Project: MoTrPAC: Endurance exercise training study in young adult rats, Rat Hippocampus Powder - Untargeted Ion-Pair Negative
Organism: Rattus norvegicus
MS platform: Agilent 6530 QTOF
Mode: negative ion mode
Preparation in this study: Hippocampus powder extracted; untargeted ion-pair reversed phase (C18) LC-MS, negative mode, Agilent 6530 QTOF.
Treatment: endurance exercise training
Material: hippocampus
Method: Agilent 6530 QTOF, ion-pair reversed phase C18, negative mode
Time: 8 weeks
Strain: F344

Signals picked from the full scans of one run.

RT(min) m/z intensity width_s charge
13.90 939.053 1.1e3 11 -
13.90 864.053 1.1e3 7 -
13.90 1065.031 1.1e3 7 -
13.90 710.037 1.1e3 9 -
13.90 907.074 1.0e3 9 -
13.92 367.213 3.9e3 6 -
13.92 918.079 1.0e3 7 -
13.92 752.050 9.8e2 10 -
13.92 948.071 9.7e2 17 -
13.92 493.330 9.5e2 4 -
13.93 699.011 1.7e3 7 -
13.93 745.024 1.5e3 11 1
13.93 818.055 1.5e3 17 -
13.93 775.042 1.3e3 9 -
13.93 679.022 1.1e3 9 -
13.93 835.038 1.1e3 10 -
13.93 764.032 1.1e3 8 -
13.93 1013.043 1.0e3 7 -
13.93 770.063 1.0e3 9 -
13.93 718.027 1.0e3 8 -
13.93 1035.046 1.0e3 12 -
13.93 864.072 9.6e2 9 -
13.95 777.036 1.8e3 11 -
13.95 838.050 1.4e3 6 -
13.95 772.047 1.2e3 11 -
13.95 727.023 1.2e3 14 -
13.95 866.052 1.1e3 13 -
13.95 426.262 1.0e3 5 -
13.95 1033.991 1.0e3 8 -
13.95 915.124 1.0e3 5 -
13.95 933.062 9.7e2 11 -
13.95 1134.070 9.3e2 9 -
13.95 1071.061 9.2e2 8 -
13.97 411.249 3.3e3 5 -
13.97 792.044 1.4e3 11 -
13.97 808.065 1.3e3 11 -
13.97 751.027 1.3e3 11 -
13.97 880.075 1.2e3 6 -
13.97 717.021 1.1e3 12 -
13.97 991.038 1.0e3 6 -
13.97 1053.059 1.0e3 7 -
13.97 1019.044 9.6e2 15 -
13.97 1085.071 9.5e2 5 -
13.98 1091.052 1.3e3 7 -
13.98 908.072 1.2e3 5 -
13.98 1021.044 1.2e3 18 -
14.00 486.258 1.2e3 23 -
14.00 1189.050 1.2e3 10 -
14.00 143.992 1.1e3 8 -
14.00 882.058 1.1e3 7 -
14.00 1027.039 1.1e3 8 -
14.00 1011.040 9.7e2 11 -
14.00 798.038 9.6e2 7 -
14.00 485.279 9.3e2 21 -
14.02 1055.054 1.3e3 13 -
14.02 1163.060 1.3e3 16 -
14.02 834.046 1.2e3 13 -
14.02 811.034 1.2e3 12 -
14.02 815.032 1.1e3 11 -
14.02 812.037 1.1e3 10 -
14.02 869.058 1.1e3 19 -
14.02 784.067 1.1e3 7 -
14.02 860.068 1.1e3 15 -
14.02 995.046 9.9e2 9 -
14.02 963.027 9.3e2 8 -
14.02 1033.050 9.2e2 21 -
14.03 479.263 1.8e3 5 -
14.03 788.039 1.2e3 10 -
14.03 955.973 1.2e3 15 -
14.03 999.036 9.9e2 11 -
14.03 1003.055 9.8e2 15 -
14.05 484.277 2.5e3 22 -
14.05 472.259 2.0e3 29 -
14.05 1111.052 1.6e3 19 -
14.05 1103.052 1.4e3 16 1
14.05 985.016 1.4e3 13 -
14.05 1093.059 1.4e3 12 -
14.05 1157.053 1.3e3 15 -
14.05 967.043 1.2e3 18 -
14.05 573.313 1.2e3 16 -
14.05 919.040 1.1e3 10 1
14.05 513.991 1.0e3 11 -
14.07 996.741 3.9e3 59 -
14.07 1151.058 1.7e3 14 -
14.07 1129.045 1.7e3 14 -
14.07 1191.070 1.5e3 5 1
14.07 1069.033 1.5e3 8 -
14.07 1081.040 1.4e3 12 -
14.07 1042.046 1.4e3 6 -
14.07 1048.063 1.3e3 13 -
14.07 989.037 1.2e3 16 -
14.07 1182.079 1.2e3 10 -
14.07 819.027 1.1e3 7 -
14.07 593.020 1.0e3 7 -
14.08 1169.046 1.7e3 15 -
14.08 975.029 1.2e3 10 -
14.08 1079.052 1.2e3 9 -
14.08 946.053 1.1e3 8 -
14.08 783.082 1.1e3 12 -
14.08 973.038 1.0e3 12 -
